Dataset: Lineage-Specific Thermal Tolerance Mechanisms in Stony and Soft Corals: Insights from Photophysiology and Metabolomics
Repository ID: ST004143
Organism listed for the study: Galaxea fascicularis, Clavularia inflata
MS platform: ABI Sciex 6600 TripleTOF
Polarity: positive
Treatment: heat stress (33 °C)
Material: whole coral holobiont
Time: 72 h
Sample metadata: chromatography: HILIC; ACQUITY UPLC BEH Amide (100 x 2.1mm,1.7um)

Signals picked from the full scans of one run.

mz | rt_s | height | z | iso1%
849.222 | 371 | 1.4e6 | 2 | 83
1007.668 | 371 | 1.3e6 | - | -
1111.654 | 371 | 1.2e6 | - | -
868.731 | 371 | 1.2e6 | - | -
985.684 | 371 | 1.2e6 | - | -
878.720 | 371 | 1.1e6 | - | -
1025.690 | 371 | 1.1e6 | - | -
228.022 | 371 | 1.1e6 | - | -
74.322 | 371 | 1.0e6 | - | -
972.709 | 371 | 9.9e5 | - | -
87.977 | 371 | 9.8e5 | - | -
1140.677 | 371 | 9.2e5 | - | -
716.817 | 371 | 1.2e7 | 1 | 10
750.897 | 371 | 1.2e7 | 1 | 16
774.858 | 371 | 1.0e7 | 1 | 26
684.926 | 371 | 8.7e6 | 1 | 17
832.900 | 371 | 8.0e6 | 1 | 18
822.782 | 371 | 7.5e6 | 1 | 18
731.753 | 371 | 7.0e6 | - | -
808.939 | 371 | 6.8e6 | 1 | 18
699.775 | 371 | 6.8e6 | - | -
790.889 | 371 | 6.5e6 | 1 | 22
597.011 | 371 | 5.6e6 | - | -
519.825 | 371 | 5.2e6 | - | -
719.772 | 371 | 4.8e6 | 1 | 57
687.796 | 371 | 4.6e6 | - | -
147.115 | 371 | 4.4e6 | - | -
728.798 | 371 | 4.4e6 | - | -
928.745 | 371 | 4.1e6 | - | -
660.965 | 371 | 4.0e6 | - | -
675.814 | 371 | 3.8e6 | 1 | 46
766.928 | 371 | 3.7e6 | - | -
593.810 | 371 | 3.6e6 | - | -
472.997 | 371 | 3.4e6 | - | -
952.707 | 371 | 3.3e6 | 1 | 39
390.994 | 371 | 3.3e6 | - | -
466.843 | 371 | 3.3e6 | - | -
914.903 | 371 | 3.2e6 | - | -
805.739 | 371 | 3.2e6 | - | -
541.819 | 371 | 3.2e6 | - | -
